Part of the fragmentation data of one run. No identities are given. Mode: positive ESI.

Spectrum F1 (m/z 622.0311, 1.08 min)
226.9044 ... 11
243.9456 ... 6
250.8586 ... 7
329.9670 ... 10
381.0514 ... 8
393.9755 ... 6
394.8885 ... 7
405.4644 ... 8
411.9786 ... 8
468.9819 ... 10
470.9135 ... 7
477.9739 ... 11
506.9106 ... 5
540.0025 ... 15
541.0023 ... 6
560.0266 ... 6
598.2348 ... 5
622.0288 ... 100

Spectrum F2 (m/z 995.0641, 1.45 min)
353.0886 ... 11
373.0302 ... 18
418.8258 ... 13
633.9526 ... 14
654.7147 ... 8
738.6617 ... 12
786.7255 ... 13
922.0086 ... 100
922.1310 ... 10
922.4157 ... 5
923.0164 ... 55
923.9990 ... 15
925.0195 ... 12
965.5858 ... 15

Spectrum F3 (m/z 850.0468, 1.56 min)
348.9596 ... 6
485.0836 ... 5
486.7856 ... 4
569.0166 ... 5
613.2880 ... 5
630.8176 ... 7
633.6640 ... 4
659.9685 ... 4
669.1638 ... 6
700.9038 ... 4
705.1022 ... 4
770.1628 ... 4
808.0021 ... 100
808.1603 ... 5
809.0172 ... 21
809.9936 ... 12
846.3669 ... 7
848.0479 ... 4

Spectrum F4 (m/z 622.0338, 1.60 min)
227.9304 ... 5
329.9583 ... 4
369.0952 ... 6
374.9946 ... 5
395.9755 ... 6
409.9591 ... 8
413.9989 ... 13
415.9628 ... 4
416.8755 ... 6
416.9364 ... 5
419.8797 ... 5
431.9994 ... 5
478.0127 ... 9
512.8576 ... 5
524.7269 ... 7
540.0016 ... 11
541.0068 ... 5
622.0306 ... 100

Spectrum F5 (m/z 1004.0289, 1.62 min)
305.1255 ... 14
626.6406 ... 10
634.5845 ... 8
635.0142 ... 7
635.9536 ... 8
685.7177 ... 7
708.8339 ... 13
734.3099 ... 21
742.9435 ... 6
746.3547 ... 17
773.7438 ... 11
840.9865 ... 12
849.8187 ... 11
906.9948 ... 7
921.9863 ... 18
943.8820 ... 6
943.9950 ... 100
944.9911 ... 17

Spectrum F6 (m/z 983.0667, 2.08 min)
203.0722 ... 5
225.0475 ... 8
518.8828 ... 5
519.9402 ... 6
533.9512 ... 4
617.9048 ... 4
686.8063 ... 6
705.7779 ... 6
718.8788 ... 7
737.0615 ... 5
756.9905 ... 8
794.6680 ... 5
855.9300 ... 5
922.0082 ... 100
922.0797 ... 24
922.2421 ... 7
923.0092 ... 18
924.0136 ... 5

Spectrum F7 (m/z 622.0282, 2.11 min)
239.1246 ... 9
288.0137 ... 9
317.0912 ... 10
333.9385 ... 7
336.9413 ... 9
341.0303 ... 7
381.0252 ... 6
414.9630 ... 8
432.8533 ... 8
432.9553 ... 8
436.0607 ... 7
460.9333 ... 6
472.6855 ... 8
478.9940 ... 7
540.0023 ... 8
542.0212 ... 8
594.7475 ... 6
622.0280 ... 100

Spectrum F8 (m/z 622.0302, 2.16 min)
206.9453 ... 11
212.8468 ... 11
274.9016 ... 9
341.3766 ... 14
355.0232 ... 12
366.9157 ... 8
381.0765 ... 13
418.9295 ... 12
434.9436 ... 13
448.9917 ... 10
454.8513 ... 16
457.1472 ... 10
484.2705 ... 11
489.4494 ... 19
518.3568 ... 9
532.7657 ... 9
540.0007 ... 28
622.0248 ... 100

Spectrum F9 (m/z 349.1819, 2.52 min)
194.9494 ... 12
201.1577 ... 15
229.0285 ... 10
339.2127 ... 10
349.1845 ... 100

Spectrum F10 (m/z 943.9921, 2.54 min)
311.0570 ... 7
314.9485 ... 5
323.0525 ... 6
424.4738 ... 5
497.0025 ... 4
614.8156 ... 8
615.0363 ... 4
645.8336 ... 5
677.9960 ... 6
685.1163 ... 7
692.8869 ... 4
696.8043 ... 7
708.7648 ... 4
709.8195 ... 4
724.6613 ... 5
809.7562 ... 5
901.7247 ... 4
943.9938 ... 100

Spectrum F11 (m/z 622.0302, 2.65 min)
279.0931 ... 6
324.0089 ... 9
343.8904 ... 8
368.0388 ... 12
372.8738 ... 9
381.9627 ... 9
393.9657 ... 7
398.8301 ... 9
416.0478 ... 9
443.9245 ... 8
449.9668 ... 11
458.0216 ... 9
468.9372 ... 11
479.8684 ... 12
527.2510 ... 7
540.0020 ... 25
558.0198 ... 13
622.0281 ... 100

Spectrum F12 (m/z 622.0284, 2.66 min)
196.0352 ... 9
199.9947 ... 14
287.0289 ... 9
331.9780 ... 11
386.4696 ... 7
404.8094 ... 11
411.0551 ... 10
415.9824 ... 13
423.1229 ... 11
432.0181 ... 8
433.1115 ... 10
433.9724 ... 8
447.8828 ... 9
455.9803 ... 12
474.2334 ... 9
539.9934 ... 14
605.0781 ... 9
622.0233 ... 100

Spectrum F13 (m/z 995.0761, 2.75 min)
427.9253 ... 17
508.8276 ... 14
529.7947 ... 8
612.7451 ... 8
620.5822 ... 11
635.8450 ... 13
664.8102 ... 15
668.8248 ... 9
703.8550 ... 8
748.9266 ... 11
762.7607 ... 11
768.6241 ... 11
787.8929 ... 10
788.0124 ... 7
819.6322 ... 8
922.0115 ... 100
923.0156 ... 34
924.0546 ... 11

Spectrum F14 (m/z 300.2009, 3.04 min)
189.1007 ... 13
193.1403 ... 28
202.1061 ... 55
203.1056 ... 12
215.1172 ... 13
216.1240 ... 34
218.1305 ... 11
220.8837 ... 7
236.9122 ... 19
239.0870 ... 100
240.0920 ... 17
242.8140 ... 7
247.0266 ... 11
250.8882 ... 13
257.0280 ... 10

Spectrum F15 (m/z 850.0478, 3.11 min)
280.9955 ... 6
288.0604 ... 6
396.9077 ... 6
465.1943 ... 8
489.0095 ... 7
489.9555 ... 6
541.2548 ... 8
570.7109 ... 6
580.8368 ... 6
616.9258 ... 5
624.9965 ... 8
632.9597 ... 6
656.8812 ... 6
741.0247 ... 7
792.1400 ... 6
794.8462 ... 5
807.9973 ... 100
809.0026 ... 11

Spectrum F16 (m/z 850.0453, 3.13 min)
307.8700 ... 5
324.9607 ... 9
327.9572 ... 10
334.8931 ... 7
372.4490 ... 7
583.1577 ... 7
597.0113 ... 7
601.9619 ... 6
624.8361 ... 5
627.2247 ... 7
660.7485 ... 10
675.9763 ... 12
680.7241 ... 6
700.7905 ... 7
714.6228 ... 8
721.0192 ... 6
808.0054 ... 100
809.0116 ... 27

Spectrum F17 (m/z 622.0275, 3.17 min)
215.0630 ... 10
291.0926 ... 13
316.9911 ... 9
369.8826 ... 9
380.8787 ... 13
393.9720 ... 9
413.9755 ... 10
423.9168 ... 9
444.8015 ... 9
455.9875 ... 10
457.8794 ... 11
469.1376 ... 9
476.0286 ... 13
477.9829 ... 13
496.5519 ... 10
539.9453 ... 9
567.1320 ... 10
622.0272 ... 100

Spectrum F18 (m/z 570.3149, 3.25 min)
303.0337 ... 13
311.8830 ... 8
340.9651 ... 11
352.4047 ... 9
408.8173 ... 13
410.0709 ... 16
440.8925 ... 12
443.0192 ... 11
454.8572 ... 17
468.2721 ... 17
468.9095 ... 10
471.9646 ... 7
479.0154 ... 15
570.3149 ... 100

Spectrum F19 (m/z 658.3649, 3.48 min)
268.0492 ... 23
276.8140 ... 21
305.0973 ... 22
361.1057 ... 20
374.2669 ... 19
374.8221 ... 17
383.8786 ... 19
386.0951 ... 19
392.7993 ... 21
428.3748 ... 20
428.7023 ... 16
455.8694 ... 28
490.8869 ... 18
492.2680 ... 17
509.9917 ... 20
520.9424 ... 16
617.0738 ... 15
658.3705 ... 100

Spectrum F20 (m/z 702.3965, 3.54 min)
302.8802 ... 21
308.9407 ... 21
354.9441 ... 18
358.8935 ... 22
360.1217 ... 19
402.9204 ... 35
404.6753 ... 21
409.0590 ... 20
419.1513 ... 21
430.9838 ... 33
465.8851 ... 22
486.7448 ... 21
513.1113 ... 22
540.3593 ... 27
566.8002 ... 17
568.0499 ... 22
574.2656 ... 20
702.3951 ... 100

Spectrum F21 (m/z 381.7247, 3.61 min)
183.1505 ... 100
184.1534 ... 37
197.8900 ... 8
201.1253 ... 7
205.0820 ... 7
205.2035 ... 8
207.1042 ... 14
216.9861 ... 8
230.9530 ... 11
233.0778 ... 12
245.0492 ... 10
270.0593 ... 7
276.9503 ... 7
319.1945 ... 8
331.1720 ... 12
340.2261 ... 10
341.1063 ... 12
344.9954 ... 10

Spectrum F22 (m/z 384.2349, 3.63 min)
178.1174 ... 10
183.1503 ... 43
184.1497 ... 14
198.1215 ... 7
203.1204 ... 12
205.1308 ... 100
226.1548 ... 6
230.1024 ... 5
246.9935 ... 10
248.1210 ... 8
250.1102 ... 4
291.9764 ... 4
292.8999 ... 5
298.9870 ... 4
300.8871 ... 5
332.2304 ... 6
359.1523 ... 6
367.2222 ... 4

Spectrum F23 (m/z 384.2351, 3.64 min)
178.1179 ... 9
183.1478 ... 35
183.1832 ... 5
184.1505 ... 21
188.0193 ... 5
193.1215 ... 6
205.1314 ... 100
241.1942 ... 5
247.0818 ... 4
257.1101 ... 5
265.1756 ... 5
272.9260 ... 6
298.1176 ... 5
301.2030 ... 5
304.9438 ... 5
350.9474 ... 5
363.0095 ... 5
367.2286 ... 5

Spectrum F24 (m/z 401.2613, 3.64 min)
177.1079 ... 55
191.0516 ... 60
201.0044 ... 97
232.9026 ... 89
233.0654 ... 65
247.1076 ... 74
260.9814 ... 75
263.1262 ... 81
303.9749 ... 63
327.9637 ... 75
335.0903 ... 54
347.1380 ... 87
358.1304 ... 88
373.1844 ... 62
380.9699 ... 63
381.1971 ... 100
392.1642 ... 50
394.2064 ... 100

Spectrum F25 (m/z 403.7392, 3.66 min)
205.1318 ... 97
209.0496 ... 92
217.0375 ... 63
219.9827 ... 97
252.9695 ... 56
253.0492 ... 48
277.0919 ... 58
290.8884 ... 100
348.8786 ... 61
366.1537 ... 22
388.1351 ... 53
388.9365 ... 37
391.1952 ... 61

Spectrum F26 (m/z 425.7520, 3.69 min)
220.9401 ... 50
277.9188 ... 84
292.9200 ... 85
294.8755 ... 66
306.9142 ... 56
307.0346 ... 68
319.1995 ... 46
325.0598 ... 66
329.1932 ... 70
331.9335 ... 64
369.1201 ... 98
373.2413 ... 50
388.0648 ... 46
389.0295 ... 51
391.0952 ... 46
400.0720 ... 79
403.2207 ... 100
424.2279 ... 46

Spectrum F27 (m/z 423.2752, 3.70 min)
196.0850 ... 62
221.1391 ... 57
223.0354 ... 42
239.0924 ... 42
239.1264 ... 61
256.9208 ... 43
284.1887 ... 35
302.9666 ... 39
303.1451 ... 55
306.7697 ... 100
307.9937 ... 52
309.9676 ... 60
315.1539 ... 43
353.0247 ... 57
368.9635 ... 62
407.3896 ... 34
409.1761 ... 42
410.2043 ... 42

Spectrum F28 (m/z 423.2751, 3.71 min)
177.1160 ... 54
220.9434 ... 51
222.1451 ... 49
261.1417 ... 57
270.0326 ... 66
284.1362 ... 100
288.9413 ... 50
294.1428 ... 81
315.1537 ... 59
321.1454 ... 65
326.9727 ... 49
327.2095 ... 75
331.2103 ... 46
366.1614 ... 61
368.3214 ... 51
371.0881 ... 51
390.2218 ... 49
401.7585 ... 49

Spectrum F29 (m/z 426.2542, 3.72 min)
212.1065 ... 36
221.1326 ... 46
261.1442 ... 62
301.9831 ... 48
303.1101 ... 35
305.1782 ... 49
308.9760 ... 63
320.9718 ... 35
322.2271 ... 68
328.0948 ... 49
328.9180 ... 46
359.1377 ... 36
369.2684 ... 47
391.1951 ... 55
393.2082 ... 45
403.2130 ... 100
407.0793 ... 60
409.9140 ... 33

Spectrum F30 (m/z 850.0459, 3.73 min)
397.1591 ... 6
546.9407 ... 8
562.7324 ... 12
576.0134 ... 7
576.2376 ... 11
589.9007 ... 14
607.0463 ... 7
622.7277 ... 6
628.0136 ... 9
637.9357 ... 7
676.0002 ... 9
693.9308 ... 8
733.0861 ... 10
807.0988 ... 7
807.9983 ... 100
809.0309 ... 13
809.9946 ... 11
810.0469 ... 8

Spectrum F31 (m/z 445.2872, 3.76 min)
176.1048 ... 63
177.1152 ... 66
202.0999 ... 100
219.1236 ... 55
234.9986 ... 96
247.1056 ... 64
260.0076 ... 86
262.2428 ... 68
287.9518 ... 65
304.9850 ... 71
313.2085 ... 55
332.8938 ... 70
340.1673 ... 58
365.1415 ... 57
368.9631 ... 60
403.2131 ... 78
425.2141 ... 68
445.2879 ... 55

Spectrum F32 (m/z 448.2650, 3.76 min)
177.1162 ... 85
199.0891 ... 49
262.1184 ... 62
272.9747 ... 65
277.0929 ... 84
286.9365 ... 75
292.9460 ... 48
305.1654 ... 57
337.9576 ... 88
338.9626 ... 49
368.0293 ... 62
381.2011 ... 100
389.0421 ... 96
389.1341 ... 62
405.1660 ... 66
425.2169 ... 93
425.7339 ... 60
446.4615 ... 49

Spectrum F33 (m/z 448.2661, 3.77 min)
174.0729 ... 72
245.1362 ... 52
266.1560 ... 62
277.0952 ... 35
303.1435 ... 41
310.8615 ... 32
328.6595 ... 100
330.9986 ... 33
337.2074 ... 55
349.0566 ... 32
350.0064 ... 31
357.2409 ... 93
404.9974 ... 57
409.1728 ... 53
428.1295 ... 36
435.2146 ... 75

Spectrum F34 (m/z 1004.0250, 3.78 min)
346.4268 ... 10
442.9559 ... 12
449.9296 ... 14
592.8303 ... 18
599.0305 ... 11
620.9520 ... 11
642.0527 ... 11
688.7810 ... 9
707.7725 ... 13
732.6936 ... 10
808.0226 ... 16
818.2493 ... 13
866.4382 ... 9
904.7027 ... 9
943.5923 ... 11
944.0005 ... 100
944.9954 ... 26
945.4540 ... 23

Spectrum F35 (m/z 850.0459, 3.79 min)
285.9721 ... 6
296.8666 ... 8
323.0557 ... 5
451.8845 ... 4
494.8418 ... 5
538.8464 ... 4
552.9538 ... 4
554.8716 ... 6
563.9814 ... 6
582.6666 ... 7
600.6495 ... 5
624.7455 ... 4
647.1318 ... 5
717.3524 ... 4
789.2485 ... 7
808.0002 ... 100
808.9892 ... 15
809.0265 ... 15

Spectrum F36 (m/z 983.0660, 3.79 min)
300.9467 ... 16
453.8680 ... 9
463.9631 ... 10
483.9021 ... 8
594.8347 ... 10
681.9692 ... 11
698.8726 ... 11
709.6138 ... 9
736.5457 ... 9
758.5717 ... 9
786.9849 ... 8
789.9981 ... 11
826.8325 ... 11
868.1834 ... 10
922.0020 ... 100
922.1028 ... 11
923.0277 ... 27
924.0402 ... 9

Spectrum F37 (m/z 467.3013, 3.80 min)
176.9412 ... 38
177.1329 ... 78
233.0671 ... 68
242.1184 ... 76
279.0928 ... 45
284.1423 ... 64
287.1404 ... 49
296.1225 ... 100
309.1534 ... 54
344.0923 ... 64
352.0694 ... 44
356.8767 ... 50
378.9994 ... 68
391.2105 ... 65
393.2115 ... 44
429.2253 ... 48
437.2580 ... 45
447.2415 ... 56

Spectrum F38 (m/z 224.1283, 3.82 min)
195.0921 ... 22
196.0862 ... 8
209.0087 ... 11
224.1246 ... 100

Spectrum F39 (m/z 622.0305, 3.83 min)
196.0899 ... 9
264.9241 ... 11
279.0501 ... 7
304.9673 ... 6
319.9883 ... 7
351.9708 ... 9
353.9579 ... 8
372.0154 ... 11
402.0573 ... 7
409.2547 ... 9
414.1015 ... 6
444.9926 ... 7
446.9558 ... 8
507.1726 ... 7
540.0042 ... 12
557.6769 ... 6
585.1970 ... 6
622.0263 ... 100

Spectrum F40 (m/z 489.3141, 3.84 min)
221.1443 ... 100
233.0702 ... 76
265.1662 ... 60
268.0131 ... 41
268.9435 ... 53
276.0266 ... 79
281.1660 ... 74
284.1402 ... 75
355.8641 ... 64
357.2305 ... 56
368.8280 ... 63
374.8696 ... 45
393.1760 ... 83
402.8514 ... 67
414.2408 ... 48
447.1742 ... 78
470.7529 ... 60
487.2890 ... 42

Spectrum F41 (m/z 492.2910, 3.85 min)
221.1331 ... 100
240.0574 ... 81
245.1458 ... 46
251.9463 ... 49
264.0864 ... 33
269.0443 ... 43
284.1371 ... 94
290.9022 ... 54
306.1589 ... 31
330.9148 ... 32
363.0137 ... 52
379.0556 ... 41
386.9679 ... 41
388.9789 ... 34
391.1841 ... 38
419.2157 ... 40
433.0190 ... 34
485.2911 ... 32

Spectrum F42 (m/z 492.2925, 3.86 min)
218.0550 ... 52
218.1021 ... 100
248.0835 ... 76
253.8851 ... 65
287.0130 ... 92
293.1480 ... 99
303.1498 ... 81
318.9785 ... 48
325.0517 ... 53
334.8718 ... 53
335.9508 ... 56
336.9425 ... 49
349.1884 ... 50
353.0200 ... 50
375.9376 ... 52
381.1042 ... 56
435.2162 ... 55
437.2469 ... 55

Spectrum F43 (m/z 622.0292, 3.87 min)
262.9950 ... 9
265.8942 ... 9
292.9244 ... 11
407.1372 ... 9
423.4435 ... 8
436.9882 ... 11
444.9460 ... 11
464.2546 ... 10
468.2414 ... 13
469.2453 ... 17
480.8812 ... 10
490.4188 ... 11
540.0014 ... 34
540.9886 ... 10
558.0417 ... 12
581.1605 ... 12
582.0832 ... 11
622.0295 ... 100

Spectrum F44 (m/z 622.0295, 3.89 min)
267.9354 ... 6
278.0724 ... 9
311.9402 ... 7
344.0658 ... 6
345.1310 ... 6
418.0309 ... 6
432.8761 ... 9
438.9924 ... 6
444.8415 ... 7
446.9088 ... 11
466.8528 ... 6
473.2635 ... 9
477.9911 ... 14
486.8248 ... 6
504.9481 ... 6
516.0476 ... 9
539.9937 ... 6
622.0304 ... 100

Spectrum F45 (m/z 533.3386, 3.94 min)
173.0767 ... 85
221.1396 ... 45
231.1765 ... 80
265.1719 ... 58
287.1399 ... 48
307.1684 ... 40
320.2276 ... 62
331.1689 ... 100
337.1016 ... 63
339.2255 ... 41
353.9338 ... 66
385.0107 ... 41
394.2083 ... 83
433.4803 ... 59
485.0144 ... 73
501.0699 ... 66
508.2830 ... 68
527.2313 ... 38

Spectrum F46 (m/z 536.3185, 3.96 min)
251.1302 ... 66
263.9941 ... 76
287.1430 ... 62
331.1730 ... 70
346.8427 ... 64
352.8748 ... 91
359.8678 ... 64
375.1674 ... 70
393.2223 ... 80
400.9933 ... 63
404.4084 ... 69
407.8845 ... 85
412.0031 ... 62
479.2400 ... 76
489.9999 ... 79
509.0558 ... 100
533.3382 ... 86
536.3163 ... 96

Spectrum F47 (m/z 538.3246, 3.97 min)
218.0997 ... 39
276.1585 ... 40
289.1056 ... 40
298.0096 ... 35
310.7350 ... 35
312.9593 ... 52
335.9122 ... 47
352.9987 ... 37
377.9766 ... 41
403.9003 ... 39
407.0326 ... 45
442.4804 ... 47
452.9851 ... 36
460.4981 ... 36
496.0706 ... 54
502.3170 ... 45
535.2783 ... 70
535.7849 ... 100

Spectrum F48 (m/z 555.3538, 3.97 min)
177.1262 ... 100
266.1720 ... 80
266.9270 ... 37
286.9148 ... 39
326.2336 ... 42
327.2010 ... 46
337.1985 ... 53
339.2336 ... 50
359.0209 ... 41
373.0159 ... 42
374.0123 ... 43
375.2124 ... 52
419.2156 ... 39
459.2757 ... 40
461.2059 ... 37
467.9277 ... 39
494.8360 ... 42
494.9951 ... 48

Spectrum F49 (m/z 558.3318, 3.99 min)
177.1142 ... 100
221.1678 ... 67
338.9372 ... 49
340.8843 ... 50
393.2064 ... 76
409.0344 ... 77
421.8777 ... 67
440.8807 ... 61
441.2644 ... 52
441.8929 ... 52
464.7421 ... 67
468.7703 ... 60
472.9182 ... 61
479.2294 ... 51
507.2697 ... 73
507.3186 ... 64
521.2323 ... 49
525.2919 ... 55

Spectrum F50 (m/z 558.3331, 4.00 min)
214.9172 ... 64
221.1362 ... 82
243.1150 ... 100
249.0162 ... 60
265.1748 ... 58
270.0654 ... 68
308.9606 ... 64
323.0083 ... 80
345.9008 ... 57
379.9396 ... 65
384.9599 ... 82
388.2346 ... 63
397.2377 ... 62
419.2285 ... 62
450.4696 ... 60
480.5456 ... 71
482.2660 ... 60
537.1373 ... 58

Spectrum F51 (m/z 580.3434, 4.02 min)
188.1003 ... 66
199.0977 ... 75
239.1406 ... 81
300.9912 ... 64
309.0242 ... 78
331.0021 ... 68
370.9257 ... 98
372.2267 ... 62
383.2428 ... 73
399.0393 ... 100
412.9375 ... 71
436.4257 ... 81
437.8998 ... 69
444.0006 ... 67
448.8576 ... 78
480.4771 ... 69
523.2892 ... 98
539.8476 ... 84

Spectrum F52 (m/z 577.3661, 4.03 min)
177.1137 ... 90
209.1185 ... 69
258.0744 ... 53
265.0763 ... 55
325.2500 ... 60
337.1037 ... 100
361.0047 ... 54
394.2409 ... 55
400.2720 ... 56
407.0570 ... 67
413.0131 ... 53
429.2203 ... 62
437.2358 ... 55
447.4928 ... 67
463.1055 ... 69
464.9066 ... 72
539.2268 ... 57
567.2950 ... 85

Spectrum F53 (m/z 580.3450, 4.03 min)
175.1011 ... 66
188.1025 ... 71
200.1376 ... 91
327.1943 ... 58
396.8777 ... 57
404.8495 ... 67
413.1483 ... 84
428.0744 ... 100
432.7778 ... 61
443.0065 ... 65
462.1834 ... 85
466.1710 ... 95
481.2545 ... 62
507.2805 ... 58
558.2941 ... 62
570.3195 ... 56
571.9897 ... 93
578.7897 ... 84

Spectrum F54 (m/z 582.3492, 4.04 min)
177.1066 ... 53
182.9785 ... 43
201.1127 ... 59
266.8299 ... 45
284.1352 ... 66
321.8422 ... 63
328.8002 ... 45
338.0535 ... 48
339.2236 ... 60
378.9758 ... 49
379.1737 ... 66
388.9636 ... 47
391.1962 ... 52
436.0924 ... 45
437.2426 ... 43
522.8191 ... 43
580.3192 ... 64
580.8113 ... 100

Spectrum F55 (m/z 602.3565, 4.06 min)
177.1119 ... 100
188.1070 ... 96
204.9770 ... 94
221.1369 ... 80
233.1316 ... 55
239.1468 ... 68
269.9581 ... 80
326.1544 ... 56
379.9666 ... 91
415.2515 ... 66
433.4802 ... 91
457.0479 ... 57
507.3066 ... 71
522.9357 ... 68
523.2610 ... 59
553.1024 ... 59
568.3159 ... 74
569.3271 ... 64

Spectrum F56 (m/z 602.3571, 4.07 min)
177.1116 ... 100
199.1272 ... 81
208.1425 ... 50
261.1270 ... 53
276.9712 ... 50
283.1839 ... 35
353.2162 ... 55
360.2359 ... 39
374.8580 ... 42
385.8858 ... 49
407.9347 ... 44
411.0168 ... 38
444.5151 ... 49
457.1507 ... 33
482.9641 ... 42
516.5729 ... 40
546.0499 ... 43
567.3622 ... 55

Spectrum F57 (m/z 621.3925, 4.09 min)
177.1085 ... 65
188.1094 ... 65
245.1340 ... 54
259.1199 ... 58
309.1906 ... 74
326.9318 ... 60
327.2034 ... 100
337.0470 ... 52
354.8058 ... 63
355.2350 ... 69
391.2042 ... 83
453.9913 ... 57
463.9560 ... 63
477.9905 ... 67
483.2724 ... 52
500.0266 ... 55
520.0353 ... 52
540.0110 ... 78

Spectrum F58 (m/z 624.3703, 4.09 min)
175.0977 ... 14
177.1099 ... 9
188.1047 ... 13
204.0597 ... 11
219.1194 ... 15
254.8870 ... 9
266.1694 ... 9
349.1770 ... 13
378.8160 ... 12
398.8857 ... 10
410.4917 ... 8
467.0487 ... 11
478.8293 ... 16
507.2745 ... 10
552.1998 ... 9
601.8256 ... 11
613.3250 ... 8
622.0264 ... 100

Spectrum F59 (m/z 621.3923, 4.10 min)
177.1134 ... 100
224.9412 ... 53
246.1194 ... 35
262.9628 ... 37
266.1833 ... 42
311.2124 ... 46
327.8372 ... 49
363.1846 ... 33
383.0114 ... 34
397.2270 ... 38
436.8724 ... 33
451.1262 ... 31
464.8019 ... 31
476.0242 ... 33
485.9835 ... 36
490.2071 ... 36
558.0222 ... 36
563.3565 ... 34

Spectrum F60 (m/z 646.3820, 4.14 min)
177.1228 ... 77
189.1005 ... 63
222.1452 ... 53
223.1009 ... 49
345.9688 ... 49
371.2213 ... 97
375.2118 ... 56
389.8633 ... 71
414.8656 ... 74
424.9142 ... 100
425.0683 ... 53
428.8348 ... 62
452.8467 ... 50
477.2382 ... 54
485.2846 ... 56
494.1237 ... 50
507.2757 ... 65
562.3821 ... 74

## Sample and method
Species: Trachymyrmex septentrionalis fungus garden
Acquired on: maXis
Extract: dichloromethane/methanol
Method: C18 reversed phase, ESI, maXis Q-TOF
Material: fungus garden
Dataset: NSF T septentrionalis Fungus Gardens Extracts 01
